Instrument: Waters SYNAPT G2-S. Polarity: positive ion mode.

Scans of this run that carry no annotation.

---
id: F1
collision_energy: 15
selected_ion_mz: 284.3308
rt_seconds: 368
peak_list:
  120.069: 3
  120.090: 3
  171.100: 3
  173.068: 3
  179.124: 3
  180.963: 4
  184.116: 7
  186.129: 5
  190.081: 4
  195.081: 3
  198.097: 4
  211.138: 3
  215.105: 3
  258.138: 3
  266.999: 4
  267.107: 3
  268.303: 3
  284.332: 100

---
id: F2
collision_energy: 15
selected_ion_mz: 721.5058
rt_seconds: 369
peak_list:
  169.087: 60
  189.165: 34
  268.833: 84
  327.069: 64
  350.948: 44
  369.889: 38
  392.719: 40
  440.934: 43
  450.359: 100
  487.058: 61
  520.906: 41
  559.235: 47
  559.819: 65
  584.947: 44
  663.367: 47
  676.683: 36
  678.325: 51
  711.509: 46

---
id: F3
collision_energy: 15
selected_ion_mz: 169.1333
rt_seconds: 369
peak_list:
  100.075: 51
  109.038: 35
  112.116: 48
  119.060: 26
  123.094: 25
  128.061: 45
  130.049: 51
  137.172: 22
  169.130: 33
  169.136: 100

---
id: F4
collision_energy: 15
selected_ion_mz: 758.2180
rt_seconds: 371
peak_list:
  147.066: 24
  207.032: 18
  221.085: 24
  266.998: 11
  281.050: 100
  282.050: 26
  283.048: 18
  326.965: 14
  341.016: 48
  342.011: 7
  343.015: 6
  355.069: 18
  356.069: 8
  415.035: 13
  429.087: 15
  430.085: 7
  503.105: 10
  758.221: 18

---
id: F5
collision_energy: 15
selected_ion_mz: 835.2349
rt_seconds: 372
peak_list:
  147.067: 27
  207.031: 20
  221.086: 56
  222.083: 38
  267.996: 25
  268.997: 35
  281.047: 36
  281.056: 20
  282.052: 46
  283.048: 39
  284.049: 25
  343.012: 21
  343.018: 22
  355.070: 73
  356.070: 63
  357.068: 100
  358.064: 20
  835.235: 27

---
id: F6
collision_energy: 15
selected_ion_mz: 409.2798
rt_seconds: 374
peak_list:
  147.094: 35
  157.103: 41
  160.113: 43
  177.071: 59
  212.248: 50
  213.092: 42
  215.101: 49
  215.118: 55
  232.135: 53
  252.104: 45
  268.260: 50
  271.094: 72
  316.244: 100
  327.076: 70
  382.307: 46
  394.271: 43
  409.275: 53
  409.284: 40

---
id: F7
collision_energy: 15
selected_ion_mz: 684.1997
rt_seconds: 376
peak_list:
  147.065: 23
  207.033: 30
  221.084: 43
  266.998: 23
  268.001: 13
  281.051: 35
  324.985: 14
  341.016: 100
  342.013: 19
  342.019: 25
  343.015: 25
  355.071: 40
  356.071: 16
  400.982: 12
  429.086: 68
  430.088: 35
  431.084: 24
  684.197: 25

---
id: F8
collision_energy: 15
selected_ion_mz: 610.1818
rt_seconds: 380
peak_list:
  147.066: 19
  207.030: 8
  221.080: 12
  221.085: 33
  266.999: 71
  267.997: 16
  268.994: 10
  281.047: 29
  281.054: 21
  282.052: 28
  355.069: 100
  356.063: 13
  356.069: 25
  357.060: 8
  400.980: 16
  446.320: 10
  589.590: 7
  610.185: 10

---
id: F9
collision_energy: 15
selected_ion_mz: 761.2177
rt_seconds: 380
peak_list:
  147.065: 32
  207.032: 29
  221.082: 48
  221.088: 27
  281.051: 100
  282.055: 69
  283.048: 53
  341.018: 49
  342.019: 32
  343.019: 80
  355.075: 25
  357.070: 32
  417.026: 36
  417.038: 39
  431.088: 33
  432.089: 27
  505.101: 33
  761.222: 41

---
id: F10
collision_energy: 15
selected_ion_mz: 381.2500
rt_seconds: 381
peak_list:
  107.087: 37
  167.084: 61
  169.103: 49
  173.122: 45
  204.153: 50
  206.100: 38
  223.133: 31
  237.076: 38
  239.186: 35
  240.231: 39
  241.235: 52
  241.243: 56
  255.097: 32
  323.154: 34
  338.304: 38
  365.034: 39
  381.246: 100
  381.252: 46

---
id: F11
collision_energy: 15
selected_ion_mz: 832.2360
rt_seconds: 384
peak_list:
  147.065: 14
  207.030: 13
  221.079: 8
  221.085: 25
  266.998: 25
  281.050: 62
  282.051: 12
  283.046: 11
  326.962: 8
  341.016: 21
  355.069: 100
  356.068: 28
  357.065: 19
  400.982: 8
  415.035: 10
  429.087: 10
  832.229: 13
  832.246: 9

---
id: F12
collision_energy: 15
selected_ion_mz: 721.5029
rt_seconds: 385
peak_list:
  176.877: 20
  184.072: 20
  312.332: 20
  313.193: 22
  339.325: 18
  347.234: 17
  413.072: 36
  420.333: 18
  426.149: 17
  438.363: 27
  446.219: 35
  601.689: 29
  624.845: 19
  624.965: 21
  634.523: 29
  642.706: 17
  661.750: 22
  721.506: 100

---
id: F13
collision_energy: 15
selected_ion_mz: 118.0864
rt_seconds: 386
peak_list:
  102.092: 100
  118.086: 51

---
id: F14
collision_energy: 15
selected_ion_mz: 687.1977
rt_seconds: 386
peak_list:
  207.033: 23
  221.086: 26
  222.088: 29
  233.266: 20
  267.000: 41
  268.996: 48
  341.014: 33
  341.024: 23
  342.016: 67
  342.025: 40
  343.017: 100
  344.013: 56
  414.273: 22
  429.091: 24
  431.086: 31
  432.087: 37
  661.276: 21
  687.203: 48

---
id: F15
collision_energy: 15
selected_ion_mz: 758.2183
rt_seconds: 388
peak_list:
  147.066: 21
  207.031: 20
  221.084: 29
  222.084: 10
  266.999: 13
  281.051: 100
  282.053: 21
  283.047: 9
  324.987: 9
  326.965: 19
  341.017: 44
  342.017: 13
  343.015: 11
  355.069: 14
  415.036: 15
  429.089: 19
  503.107: 15
  758.215: 15

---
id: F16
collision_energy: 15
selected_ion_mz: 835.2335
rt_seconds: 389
peak_list:
  132.162: 17
  147.067: 31
  207.031: 25
  221.084: 46
  222.086: 30
  223.084: 19
  281.051: 81
  282.049: 38
  283.047: 73
  284.048: 19
  341.017: 32
  343.016: 19
  355.071: 63
  356.070: 68
  357.067: 100
  358.069: 48
  431.082: 20
  835.225: 25

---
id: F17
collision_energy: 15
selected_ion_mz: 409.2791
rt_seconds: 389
peak_list:
  137.093: 35
  143.084: 35
  170.074: 46
  203.083: 55
  207.118: 50
  220.027: 35
  227.161: 40
  230.055: 58
  231.777: 100
  282.306: 36
  341.299: 39
  349.181: 36
  374.343: 70
  382.243: 36
  386.838: 48
  394.375: 37
  395.068: 93
  409.280: 75

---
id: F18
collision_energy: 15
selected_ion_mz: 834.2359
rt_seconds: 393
peak_list:
  147.066: 19
  207.032: 19
  221.084: 51
  222.081: 14
  267.000: 13
  267.998: 16
  281.050: 75
  282.046: 16
  282.052: 46
  283.052: 34
  341.017: 37
  342.015: 13
  343.013: 16
  355.069: 100
  356.070: 75
  357.067: 47
  417.030: 16
  834.235: 36

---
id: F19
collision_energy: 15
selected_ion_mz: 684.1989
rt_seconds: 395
peak_list:
  147.067: 16
  207.032: 38
  221.084: 31
  266.998: 23
  267.996: 9
  281.050: 31
  324.989: 13
  341.017: 100
  342.014: 9
  342.024: 14
  343.015: 21
  355.068: 38
  356.065: 8
  429.079: 16
  429.087: 57
  430.090: 9
  431.083: 20
  684.196: 19

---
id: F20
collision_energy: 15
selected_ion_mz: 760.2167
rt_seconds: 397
peak_list:
  147.066: 33
  148.065: 14
  149.045: 15
  207.033: 25
  221.084: 28
  266.998: 14
  281.051: 100
  282.050: 49
  283.044: 18
  283.052: 25
  326.964: 19
  341.018: 45
  342.018: 29
  343.016: 23
  356.066: 17
  415.035: 13
  505.103: 13
  760.217: 13

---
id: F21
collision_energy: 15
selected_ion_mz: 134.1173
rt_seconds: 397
peak_list:
  109.076: 36
  119.035: 33
  121.087: 44
  134.115: 100

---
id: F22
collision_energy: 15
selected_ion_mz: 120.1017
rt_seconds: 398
peak_list:
  102.094: 100
  104.051: 32

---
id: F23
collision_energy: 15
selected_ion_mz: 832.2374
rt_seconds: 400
peak_list:
  147.066: 17
  207.032: 19
  221.083: 40
  222.084: 12
  267.000: 26
  281.050: 76
  282.050: 15
  283.046: 8
  326.964: 14
  341.017: 25
  355.069: 100
  356.069: 36
  357.065: 16
  400.983: 10
  415.037: 11
  429.084: 6
  503.103: 9
  832.236: 29

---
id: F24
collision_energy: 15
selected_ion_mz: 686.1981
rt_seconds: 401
peak_list:
  147.065: 37
  207.032: 50
  208.033: 27
  221.085: 35
  266.999: 46
  281.050: 70
  341.011: 46
  341.019: 58
  342.017: 100
  343.012: 96
  344.021: 35
  355.068: 37
  356.074: 26
  357.065: 45
  429.087: 61
  430.092: 53
  431.084: 39
  686.201: 58

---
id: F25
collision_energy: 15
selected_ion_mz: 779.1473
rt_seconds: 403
peak_list:
  120.102: 2
  184.071: 2
  250.966: 2
  437.338: 2
  483.367: 2
  488.038: 4
  537.488: 3
  582.691: 2
  586.632: 2
  602.695: 2
  622.788: 2
  667.530: 3
  679.390: 2
  683.746: 2
  718.545: 2
  735.499: 2
  763.966: 2
  779.147: 100

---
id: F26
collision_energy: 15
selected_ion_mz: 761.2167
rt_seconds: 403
peak_list:
  147.065: 42
  221.084: 63
  222.085: 20
  223.080: 16
  266.998: 23
  281.051: 100
  282.053: 65
  283.045: 69
  283.053: 42
  284.044: 16
  341.017: 59
  342.013: 18
  342.018: 30
  343.014: 52
  357.069: 17
  415.037: 17
  431.087: 23
  761.215: 29

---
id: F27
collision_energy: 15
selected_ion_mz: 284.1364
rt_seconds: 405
peak_list:
  110.095: 36
  115.053: 55
  147.978: 38
  151.128: 33
  166.053: 33
  172.185: 33
  173.060: 41
  179.083: 40
  204.084: 46
  211.097: 35
  239.151: 49
  247.276: 38
  248.175: 33
  264.299: 62
  265.977: 100
  267.003: 50
  268.002: 33
  282.072: 73

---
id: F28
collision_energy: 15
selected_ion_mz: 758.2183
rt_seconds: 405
peak_list:
  147.065: 24
  207.032: 18
  221.084: 24
  266.999: 9
  281.051: 100
  282.052: 30
  283.048: 15
  326.967: 17
  341.018: 45
  342.016: 9
  343.014: 8
  355.069: 20
  356.067: 7
  415.036: 17
  429.089: 13
  503.106: 18
  504.107: 9
  758.221: 16

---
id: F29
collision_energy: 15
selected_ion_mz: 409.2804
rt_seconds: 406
peak_list:
  196.115: 69
  210.149: 51
  221.114: 51
  227.153: 96
  241.190: 62
  244.113: 57
  252.256: 86
  254.111: 58
  268.263: 64
  269.266: 100
  278.250: 62
  288.180: 61
  322.252: 61
  350.931: 44
  351.279: 61
  353.243: 54
  391.377: 93
  409.286: 59

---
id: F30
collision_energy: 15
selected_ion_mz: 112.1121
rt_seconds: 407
peak_list:
  112.111: 100

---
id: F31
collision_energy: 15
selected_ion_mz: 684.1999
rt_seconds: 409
peak_list:
  147.065: 21
  207.032: 39
  221.084: 61
  223.082: 8
  266.998: 33
  281.050: 35
  324.985: 14
  341.017: 100
  342.019: 34
  343.013: 15
  355.069: 45
  356.068: 19
  400.980: 11
  401.985: 8
  429.088: 45
  430.088: 25
  431.087: 21
  684.207: 8

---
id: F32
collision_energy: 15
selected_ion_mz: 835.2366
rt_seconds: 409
peak_list:
  147.066: 18
  207.031: 25
  221.084: 45
  223.081: 35
  268.000: 47
  281.052: 49
  282.050: 26
  283.050: 59
  341.018: 38
  342.018: 23
  343.018: 19
  355.069: 100
  356.070: 55
  357.069: 82
  358.066: 19
  359.063: 18
  417.034: 34
  835.237: 29

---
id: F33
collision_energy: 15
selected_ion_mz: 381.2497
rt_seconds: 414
peak_list:
  112.050: 37
  118.087: 30
  140.119: 59
  143.112: 41
  176.875: 40
  190.149: 38
  208.163: 33
  240.229: 45
  240.236: 38
  248.095: 33
  253.169: 32
  309.203: 43
  323.247: 37
  325.228: 37
  325.984: 34
  338.302: 34
  373.267: 47
  381.249: 100

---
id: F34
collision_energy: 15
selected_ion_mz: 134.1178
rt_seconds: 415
peak_list:
  119.034: 100
  122.072: 52
  132.077: 40
  134.120: 57

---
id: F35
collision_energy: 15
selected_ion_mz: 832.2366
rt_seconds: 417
peak_list:
  147.067: 14
  207.031: 17
  221.084: 42
  222.083: 9
  266.999: 26
  281.050: 62
  282.050: 18
  326.964: 14
  341.017: 25
  342.017: 10
  343.014: 8
  355.069: 100
  356.070: 29
  357.067: 16
  400.984: 11
  415.035: 14
  429.089: 8
  832.241: 22

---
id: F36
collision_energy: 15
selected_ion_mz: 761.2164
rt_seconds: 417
peak_list:
  147.066: 36
  207.031: 24
  221.085: 31
  222.083: 29
  266.998: 19
  281.050: 100
  282.051: 73
  283.046: 49
  283.054: 18
  326.963: 19
  327.966: 19
  341.014: 30
  342.017: 31
  343.011: 25
  343.019: 23
  355.070: 20
  417.030: 18
  761.210: 29

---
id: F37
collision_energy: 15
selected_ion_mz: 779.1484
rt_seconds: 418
peak_list:
  203.180: 7
  297.203: 6
  444.108: 5
  460.084: 4
  537.489: 7
  550.212: 7
  600.472: 5
  607.031: 4
  625.027: 4
  642.265: 5
  679.421: 6
  756.373: 5
  760.624: 5
  774.239: 5
  777.575: 6
  777.624: 6
  779.143: 100
  779.160: 49

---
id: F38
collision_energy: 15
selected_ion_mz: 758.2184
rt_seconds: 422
peak_list:
  147.066: 20
  207.033: 19
  221.085: 32
  267.000: 15
  281.051: 100
  282.050: 25
  283.049: 14
  299.062: 7
  326.965: 13
  341.017: 41
  342.017: 14
  343.015: 7
  355.071: 18
  415.036: 17
  429.088: 16
  430.086: 8
  503.107: 13
  758.219: 19

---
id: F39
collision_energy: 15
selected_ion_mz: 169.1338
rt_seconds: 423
peak_list:
  104.974: 29
  105.021: 54
  111.054: 40
  111.092: 45
  112.038: 28
  123.056: 37
  123.092: 29
  124.040: 28
  130.064: 35
  136.090: 48
  143.084: 100
  153.045: 46

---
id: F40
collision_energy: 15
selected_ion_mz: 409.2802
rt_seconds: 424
peak_list:
  109.075: 55
  113.117: 76
  115.055: 76
  127.039: 97
  154.090: 64
  214.159: 54
  238.134: 54
  268.259: 66
  272.124: 51
  276.123: 56
  307.164: 54
  340.244: 64
  347.308: 54
  351.272: 51
  368.738: 100
  384.366: 51
  393.271: 92
  395.404: 51

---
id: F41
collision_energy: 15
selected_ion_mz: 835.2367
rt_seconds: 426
peak_list:
  147.069: 16
  207.032: 18
  221.083: 44
  222.088: 21
  223.082: 34
  267.001: 30
  268.000: 18
  268.996: 17
  281.051: 77
  282.049: 44
  283.048: 51
  341.017: 26
  355.069: 100
  356.070: 41
  357.067: 96
  358.062: 18
  431.085: 19
  835.238: 26

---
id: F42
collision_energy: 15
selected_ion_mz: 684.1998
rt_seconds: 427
peak_list:
  147.065: 23
  207.033: 34
  221.083: 34
  266.998: 21
  281.051: 25
  282.052: 14
  324.986: 17
  341.016: 100
  342.007: 9
  342.017: 21
  343.014: 26
  355.069: 37
  356.069: 15
  400.987: 11
  429.087: 36
  430.088: 22
  431.086: 12
  684.204: 21

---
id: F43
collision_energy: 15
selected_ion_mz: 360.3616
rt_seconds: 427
peak_list:
  113.069: 3
  139.100: 4
  149.027: 3
  157.018: 3
  180.123: 3
  214.217: 4
  233.149: 4
  244.206: 3
  246.119: 3
  258.193: 3
  268.297: 47
  272.138: 3
  290.156: 3
  320.156: 3
  328.962: 4
  332.171: 4
  343.013: 5
  360.360: 100

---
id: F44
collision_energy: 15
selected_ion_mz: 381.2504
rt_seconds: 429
peak_list:
  123.064: 51
  135.047: 97
  157.051: 47
  183.174: 40
  212.106: 48
  213.111: 63
  236.087: 40
  238.067: 57
  241.234: 62
  260.089: 59
  268.171: 37
  296.996: 42
  324.321: 70
  341.027: 88
  342.214: 75
  345.251: 63
  350.241: 40
  381.250: 100

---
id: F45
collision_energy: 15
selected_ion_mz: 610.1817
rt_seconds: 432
peak_list:
  147.065: 26
  221.086: 60
  222.083: 9
  223.084: 13
  258.117: 7
  265.020: 9
  266.997: 40
  267.002: 38
  267.998: 20
  268.995: 16
  281.053: 56
  283.258: 7
  301.054: 8
  327.968: 8
  355.070: 100
  356.071: 42
  400.981: 8
  428.318: 13

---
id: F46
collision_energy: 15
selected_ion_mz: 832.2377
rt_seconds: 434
peak_list:
  147.066: 13
  207.032: 17
  221.084: 43
  222.085: 8
  266.999: 26
  267.998: 7
  281.050: 65
  282.052: 18
  283.049: 8
  326.967: 6
  341.017: 25
  355.069: 100
  356.069: 36
  357.067: 19
  400.984: 9
  415.035: 13
  429.086: 9
  832.236: 25

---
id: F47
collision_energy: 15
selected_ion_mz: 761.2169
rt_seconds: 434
peak_list:
  147.066: 30
  207.033: 36
  221.083: 34
  268.001: 22
  281.049: 100
  282.052: 65
  283.048: 88
  284.048: 27
  328.965: 25
  341.019: 71
  342.016: 33
  343.015: 41
  344.019: 28
  355.068: 26
  357.064: 22
  357.073: 23
  416.032: 24
  609.879: 30

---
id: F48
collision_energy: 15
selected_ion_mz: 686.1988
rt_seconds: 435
peak_list:
  147.066: 23
  207.033: 35
  221.084: 48
  222.083: 22
  223.084: 19
  267.001: 21
  281.053: 38
  341.017: 61
  342.018: 100
  343.017: 55
  355.077: 16
  356.067: 31
  358.075: 16
  429.087: 28
  430.085: 24
  430.091: 16
  431.087: 71
  686.196: 23

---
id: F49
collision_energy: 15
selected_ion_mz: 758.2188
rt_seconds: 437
peak_list:
  147.066: 21
  207.033: 15
  221.084: 33
  266.999: 10
  281.051: 100
  282.052: 25
  283.052: 7
  326.966: 14
  341.017: 47
  342.018: 13
  343.014: 9
  355.069: 19
  415.034: 15
  429.083: 8
  430.090: 7
  503.107: 14
  504.107: 7
  758.221: 12

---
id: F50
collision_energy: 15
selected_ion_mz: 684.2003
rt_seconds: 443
peak_list:
  147.065: 20
  207.031: 31
  221.079: 15
  221.086: 45
  266.998: 35
  281.054: 16
  282.052: 11
  341.017: 100
  342.014: 42
  342.023: 16
  343.014: 14
  355.068: 44
  357.070: 12
  400.979: 12
  429.087: 60
  430.088: 15
  431.084: 19
  684.206: 14

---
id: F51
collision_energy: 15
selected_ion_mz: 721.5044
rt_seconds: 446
peak_list:
  160.900: 18
  166.843: 13
  182.154: 15
  191.209: 51
  194.117: 16
  256.228: 26
  331.243: 14
  423.271: 21
  543.177: 30
  568.836: 16
  584.715: 17
  588.751: 19
  673.296: 16
  687.492: 15
  690.671: 24
  708.206: 15
  714.873: 43
  721.507: 100

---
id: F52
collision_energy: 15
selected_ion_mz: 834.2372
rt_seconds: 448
peak_list:
  147.065: 28
  149.045: 13
  207.032: 18
  221.084: 48
  222.082: 15
  267.000: 42
  281.051: 84
  282.051: 40
  283.045: 25
  327.962: 12
  341.019: 28
  342.018: 12
  355.068: 100
  356.069: 62
  357.061: 15
  357.068: 46
  431.087: 17
  834.232: 31

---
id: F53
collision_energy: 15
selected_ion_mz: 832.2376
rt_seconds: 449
peak_list:
  147.066: 23
  207.033: 15
  221.084: 44
  222.086: 7
  266.999: 25
  281.051: 77
  282.051: 12
  283.045: 6
  283.050: 6
  326.967: 8
  341.015: 17
  341.023: 10
  355.069: 100
  356.069: 30
  357.066: 13
  415.035: 11
  429.086: 8
  832.231: 16

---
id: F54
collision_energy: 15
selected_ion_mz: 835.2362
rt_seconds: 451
peak_list:
  147.065: 22
  207.032: 24
  221.085: 42
  222.084: 22
  266.999: 23
  267.999: 20
  281.050: 58
  282.054: 47
  283.047: 75
  341.015: 22
  343.014: 24
  355.065: 44
  355.071: 46
  356.071: 50
  357.068: 100
  358.068: 28
  401.981: 18
  835.238: 44

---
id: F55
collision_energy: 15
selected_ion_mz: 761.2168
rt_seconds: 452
peak_list:
  147.066: 38
  149.045: 19
  207.032: 26
  221.084: 28
  222.086: 21
  281.052: 100
  282.053: 54
  283.049: 50
  341.019: 26
  342.020: 24
  343.013: 22
  344.011: 17
  357.068: 23
  415.033: 16
  417.032: 21
  431.082: 21
  506.105: 17
  761.210: 34

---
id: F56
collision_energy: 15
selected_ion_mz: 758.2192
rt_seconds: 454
peak_list:
  147.066: 25
  207.031: 18
  221.084: 34
  267.000: 14
  281.050: 100
  282.052: 22
  283.047: 19
  326.964: 21
  341.018: 49
  342.017: 13
  343.016: 9
  355.068: 14
  415.035: 20
  429.082: 8
  429.092: 11
  503.103: 14
  504.105: 10
  758.219: 22

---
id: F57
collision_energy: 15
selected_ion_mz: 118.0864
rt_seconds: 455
peak_list:
  102.093: 100
  103.054: 51
  103.091: 61
  118.084: 85

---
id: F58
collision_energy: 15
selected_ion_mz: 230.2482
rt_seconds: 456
peak_list:
  103.057: 56
  105.070: 70
  127.034: 58
  128.061: 77
  137.114: 56
  146.062: 79
  147.091: 91
  149.070: 60
  156.044: 63
  159.065: 70
  177.079: 58
  178.964: 72
  182.063: 60
  196.093: 88
  198.087: 63
  200.058: 63
  201.116: 88
  204.134: 100

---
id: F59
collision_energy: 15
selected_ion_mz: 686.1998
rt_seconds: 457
peak_list:
  147.065: 49
  207.032: 45
  208.034: 20
  221.085: 45
  267.998: 21
  281.050: 21
  282.052: 27
  341.014: 64
  341.022: 23
  342.016: 87
  343.014: 100
  355.069: 33
  356.072: 41
  429.084: 51
  430.085: 33
  431.080: 45
  432.092: 21
  686.201: 29

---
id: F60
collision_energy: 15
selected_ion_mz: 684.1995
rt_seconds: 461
peak_list:
  147.066: 17
  207.033: 45
  208.033: 11
  221.086: 45
  266.998: 21
  281.048: 23
  324.989: 21
  341.016: 100
  342.013: 20
  342.020: 20
  343.018: 13
  355.069: 28
  356.068: 12
  400.984: 16
  429.088: 59
  430.086: 28
  431.091: 11
  684.201: 19

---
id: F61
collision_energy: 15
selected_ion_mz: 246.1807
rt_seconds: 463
peak_list:
  100.075: 24
  112.110: 9
  117.103: 100
  119.105: 8
  128.038: 8
  134.060: 7
  175.106: 10
  188.024: 13
  191.000: 14
  203.142: 9
  207.034: 12
  207.049: 11
  210.990: 10
  227.045: 9
  228.106: 7
  231.151: 11
  231.164: 9
  246.181: 36

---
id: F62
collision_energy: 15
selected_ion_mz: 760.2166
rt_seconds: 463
peak_list:
  147.066: 31
  207.031: 16
  208.034: 11
  221.083: 15
  222.085: 11
  267.999: 10
  281.050: 100
  282.051: 53
  283.049: 29
  326.966: 14
  341.018: 44
  342.019: 20
  343.018: 17
  355.070: 12
  429.090: 18
  505.105: 14
  760.207: 14
  760.223: 13

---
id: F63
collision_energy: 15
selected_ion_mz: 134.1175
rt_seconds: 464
peak_list:
  134.118: 100

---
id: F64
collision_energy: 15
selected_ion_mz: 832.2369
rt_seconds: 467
peak_list:
  147.066: 21
  207.032: 19
  221.084: 45
  222.082: 6
  266.998: 21
  281.050: 64
  282.048: 8
  282.055: 9
  326.964: 10
  341.017: 28
  355.069: 100
  356.069: 29
  357.066: 17
  400.987: 8
  415.037: 13
  429.086: 11
  503.106: 5
  832.234: 18

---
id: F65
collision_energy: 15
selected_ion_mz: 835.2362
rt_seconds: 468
peak_list:
  147.064: 18
  207.033: 23
  221.084: 43
  222.086: 28
  223.079: 30
  266.999: 21
  267.998: 18
  281.051: 74
  282.047: 26
  283.044: 23
  283.053: 24
  355.069: 100
  356.070: 52
  357.066: 83
  357.075: 28
  358.068: 42
  505.104: 20
  835.238: 43

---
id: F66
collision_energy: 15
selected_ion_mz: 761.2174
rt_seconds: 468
peak_list:
  147.067: 36
  207.032: 25
  221.084: 34
  222.087: 21
  266.999: 21
  281.051: 100
  282.049: 24
  282.055: 43
  283.046: 65
  283.053: 32
  284.050: 19
  326.980: 17
  341.018: 17
  342.017: 28
  343.013: 41
  344.012: 15
  357.073: 31
  761.219: 30

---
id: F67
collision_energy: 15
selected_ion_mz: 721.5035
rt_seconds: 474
peak_list:
  123.115: 66
  227.042: 68
  279.979: 88
  294.853: 51
  316.016: 49
  339.324: 54
  390.880: 92
  449.372: 49
  482.321: 56
  523.338: 54
  564.203: 53
  592.625: 54
  603.376: 66
  608.079: 51
  623.310: 100
  638.354: 63
  681.405: 61
  711.916: 58

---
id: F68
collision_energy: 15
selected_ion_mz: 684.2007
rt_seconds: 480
peak_list:
  149.044: 14
  207.031: 70
  221.082: 40
  221.090: 15
  266.999: 37
  268.005: 16
  281.051: 42
  324.986: 17
  341.017: 100
  342.018: 35
  343.019: 26
  355.059: 16
  355.070: 51
  356.071: 17
  357.068: 20
  429.087: 54
  429.094: 22
  430.091: 30

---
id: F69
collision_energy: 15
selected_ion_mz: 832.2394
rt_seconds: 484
peak_list:
  147.067: 19
  207.031: 19
  221.084: 51
  222.086: 6
  266.996: 6
  267.004: 9
  267.998: 9
  281.051: 61
  282.052: 16
  327.967: 9
  341.016: 26
  355.071: 100
  356.071: 28
  400.985: 12
  415.035: 15
  429.085: 10
  503.104: 15
  832.251: 9

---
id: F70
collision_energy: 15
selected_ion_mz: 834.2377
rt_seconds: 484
peak_list:
  221.085: 59
  222.085: 19
  266.998: 55
  281.051: 95
  282.049: 34
  282.054: 43
  283.053: 18
  341.017: 43
  343.010: 20
  343.018: 24
  355.068: 100
  356.068: 53
  356.077: 18
  357.065: 18
  357.076: 40
  400.985: 19
  415.037: 22
  462.492: 14

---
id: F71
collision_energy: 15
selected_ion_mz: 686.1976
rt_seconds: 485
peak_list:
  207.035: 41
  221.084: 29
  222.093: 26
  223.080: 26
  267.003: 46
  268.998: 29
  281.049: 22
  282.055: 37
  341.021: 100
  342.012: 26
  343.015: 81
  355.067: 66
  402.979: 29
  429.083: 39
  429.093: 43
  430.089: 37
  509.148: 26
  686.201: 32

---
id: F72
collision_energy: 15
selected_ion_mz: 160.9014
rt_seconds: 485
peak_list:
  102.089: 10
  103.957: 8
  114.094: 11
  117.059: 8
  120.981: 18
  121.056: 9
  121.088: 14
  122.059: 28
  122.980: 8
  134.060: 17
  136.074: 9
  146.159: 8
  148.093: 100

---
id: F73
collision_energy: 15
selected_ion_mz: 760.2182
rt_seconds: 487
peak_list:
  147.065: 29
  207.032: 29
  221.086: 13
  222.083: 18
  281.051: 100
  282.051: 88
  282.059: 17
  283.049: 54
  283.058: 17
  328.963: 13
  341.011: 20
  341.018: 33
  342.019: 19
  343.017: 24
  355.069: 20
  430.088: 16
  760.212: 16
  760.229: 17

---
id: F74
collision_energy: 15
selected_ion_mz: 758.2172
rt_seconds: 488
peak_list:
  147.067: 25
  207.032: 28
  221.084: 35
  222.081: 9
  266.997: 24
  281.051: 100
  282.051: 36
  283.050: 9
  326.965: 28
  341.011: 16
  341.018: 49
  342.015: 15
  343.018: 8
  355.070: 21
  415.036: 10
  429.086: 17
  503.110: 21
  758.224: 25
